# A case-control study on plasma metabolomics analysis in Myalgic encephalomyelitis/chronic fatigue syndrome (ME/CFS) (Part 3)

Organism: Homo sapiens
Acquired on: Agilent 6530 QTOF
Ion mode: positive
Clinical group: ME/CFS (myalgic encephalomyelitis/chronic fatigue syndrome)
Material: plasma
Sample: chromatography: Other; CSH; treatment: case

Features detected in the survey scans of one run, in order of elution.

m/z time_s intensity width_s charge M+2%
464.373 609 6.3e3 37 - -
547.922 609 5.8e3 3 - -
937.682 609 4.4e3 8 - -
864.799 609 3.4e3 4 - -
954.843 610 1.1e4 18 1 -
782.721 610 7.8e3 8 1 -
1041.933 610 4.9e3 6 - -
150.027 610 3.6e3 4 - -
961.697 610 3.1e3 8 1 -
778.588 610 2.9e3 7 - -
450.343 610 2.3e3 6 - -
940.826 610 7.4e3 20 1 -
305.247 610 5.4e3 6 - -
281.162 610 2.9e3 9 - -
350.256 610 2.7e3 3 - -
1053.603 610 2.7e3 7 - -
927.767 611 1.0e4 9 - -
711.546 611 6.1e3 8 - -
895.702 611 2.3e3 6 - -
1368.153 611 9.1e3 7 1 57
1042.935 611 5.0e3 5 1 -
712.550 611 4.6e3 7 - -
230.140 611 4.2e3 19 - -
275.276 611 3.4e3 39 - -
393.289 611 3.1e3 7 - -
963.704 611 2.5e3 7 - -
480.394 612 8.4e3 33 - -
716.633 612 1.1e4 7 - -
974.816 612 6.1e3 8 1 -
258.099 612 2.9e3 7 - -
283.264 612 2.9e3 6 - -
953.767 612 2.7e3 3 - -
390.281 612 2.6e3 25 - -
746.680 613 9.8e3 9 1 21
732.662 613 9.3e3 9 1 -
951.807 613 4.9e3 8 - -
136.067 613 3.2e3 5 - -
664.459 613 3.2e3 9 - -
267.252 613 4.2e3 5 - -
254.242 613 3.0e3 30 - -
200.071 613 2.8e3 7 - -
813.692 613 2.6e3 10 - -
272.262 613 2.4e3 6 - -
839.710 614 6.7e3 6 1 -
1018.876 614 5.0e3 9 1 -
559.947 614 3.9e3 16 - -
893.824 614 3.2e3 8 - -
536.911 614 2.5e3 7 - -
876.790 615 5.5e3 6 - -
919.847 615 7.6e3 7 1 -
592.955 615 3.9e3 11 - -
267.255 616 6.6e3 16 - -
138.126 616 3.4e3 14 - -
199.174 616 2.8e3 7 - -
254.822 616 2.5e3 12 - -
1032.889 616 2.3e3 8 - -
238.209 617 3.7e3 11 - -
535.911 617 3.3e3 15 - -
533.904 617 3.2e3 7 - -
338.093 617 3.7e3 6 - -
242.225 617 3.5e3 11 - -
200.076 617 3.1e3 3 - -
134.100 617 2.8e3 31 - -
520.884 617 2.3e3 8 - -
255.236 618 8.5e3 8 - -
187.060 618 5.7e3 10 - -
946.865 618 5.5e3 7 - -
1352.369 618 4.1e3 5 1 50
975.823 618 3.3e3 4 - -
440.220 618 3.1e3 8 - -
800.729 618 2.8e3 4 - -
381.283 619 4.0e3 14 - -
198.861 619 2.8e3 9 - -
1350.365 619 2.7e3 4 1 -
840.709 619 2.6e3 4 - -
196.864 619 2.6e3 6 - -
283.259 619 2.3e3 11 - -
151.096 619 2.3e3 12 - -
865.726 619 9.8e3 7 1 -
682.647 619 6.8e3 4 1 -
892.790 619 4.1e3 2 - -
138.906 619 3.7e3 11 - -
721.591 620 3.3e3 3 - -
911.781 620 2.5e3 6 - -
140.903 620 2.5e3 14 - -
696.657 620 6.6e3 5 - -
214.191 620 6.3e3 5 - -
465.370 620 2.3e3 4 - -
991.917 621 9.3e3 5 1 46
661.533 621 3.8e3 3 - -
606.971 621 2.7e3 12 - -
778.591 621 2.5e3 6 - -
256.820 621 2.4e3 10 - -
413.266 621 8.4e3 5 - -
352.247 621 7.8e3 28 - -
891.744 621 4.6e3 2 - -
272.259 621 3.4e3 9 - -
945.729 621 2.6e3 2 - -
303.306 622 5.1e3 27 - -
919.720 622 2.7e3 2 1 -
1034.906 622 2.3e3 8 - -
967.841 622 3.3e3 4 - -
1021.899 623 4.4e3 5 1 -
283.261 623 3.0e3 11 - -
936.804 623 2.6e3 6 - -
243.210 623 4.3e3 9 - -
965.834 623 2.7e3 5 - -
961.710 623 2.5e3 2 - -
383.338 623 2.5e3 2 - -
722.680 624 1.1e4 7 1 -
663.454 624 8.7e3 10 - -
688.551 624 6.0e3 6 1 -
178.120 624 3.9e3 19 - -
1021.912 624 3.8e3 6 - -
219.209 624 3.4e3 8 - -
203.177 624 2.5e3 6 - -
801.694 624 6.0e3 5 1 -
161.130 624 2.4e3 4 - -
271.239 624 2.3e3 4 - -
242.120 625 6.5e3 14 - -
300.286 625 5.0e3 12 - -
313.286 625 3.9e3 6 - -
167.152 625 2.6e3 4 - -
246.239 625 2.5e3 8 - -
687.547 625 1.0e4 6 - -
1020.929 625 7.1e3 5 - -
664.460 625 5.5e3 8 - -
386.378 625 5.4e3 5 - -
194.118 625 5.1e3 10 - -
845.450 625 4.7e3 6 - -
738.701 625 4.4e3 7 - -
935.878 625 3.6e3 3 - -
885.679 625 3.3e3 5 - -
383.331 625 2.7e3 4 - -
838.777 625 2.4e3 7 - -
911.685 626 8.1e3 7 1 -
885.667 626 3.3e3 4 - -
843.678 626 3.1e3 3 - -
270.025 626 2.6e3 5 - -
368.421 626 2.9e3 7 - -
864.794 627 1.0e4 6 - -
275.276 627 4.6e3 14 - -
285.260 627 3.1e3 2 - -
257.226 627 3.1e3 4 - -
299.270 627 3.0e3 4 - -
1029.597 627 2.5e3 5 - -
895.835 627 9.4e3 6 - -
908.852 627 8.0e3 6 1 -
863.780 627 7.9e3 6 - -
188.054 627 7.5e3 11 - -
1658.446 627 5.7e3 5 1 67
161.132 627 3.9e3 5 - -
350.251 627 3.8e3 9 - -
130.104 627 3.7e3 4 - -
368.270 627 3.7e3 21 - -
1684.460 628 9.7e3 5 1 81
869.701 628 8.3e3 8 1 -
150.027 628 6.3e3 9 - -
261.144 628 2.5e3 5 - -
560.948 628 2.5e3 8 - -
419.316 628 2.3e3 4 - -
390.285 628 3.3e3 34 - -
187.064 628 2.6e3 5 - -
272.258 629 4.5e3 3 - -
922.852 629 4.2e3 5 - -
997.656 629 3.5e3 8 - -
996.667 629 2.5e3 7 - -
697.589 629 7.5e3 6 1 -
300.147 630 8.6e3 17 - -
228.105 630 5.5e3 25 - -
135.086 630 5.4e3 3 - -
1055.612 630 3.2e3 8 1 54
1053.618 630 2.7e3 8 - -
126.107 630 2.6e3 7 - -
977.827 630 4.7e3 16 - -
976.832 630 4.6e3 8 - -
258.098 630 4.1e3 15 - -
772.679 630 3.8e3 8 1 -
913.799 631 7.9e3 19 - -
995.659 631 3.7e3 8 - -
962.882 631 3.5e3 6 - -
857.758 631 3.0e3 6 - -
167.148 631 2.4e3 4 - -
1003.830 631 2.4e3 5 1 -
941.824 631 5.9e3 6 - -
165.113 631 3.6e3 10 - -
465.377 631 2.5e3 7 - -
978.829 632 3.4e3 9 1 -
136.067 632 2.6e3 9 - -
592.950 632 2.4e3 7 - -
938.805 632 6.5e3 8 1 -
963.714 632 6.4e3 6 1 -
987.903 632 5.4e3 7 - -
352.251 632 4.7e3 8 1 -
300.288 632 4.5e3 5 - -
393.291 632 2.4e3 3 - -
1425.386 633 3.1e3 5 1 -
151.096 633 2.7e3 5 - -
834.755 633 2.6e3 10 1 -
921.730 634 7.6e3 6 - -
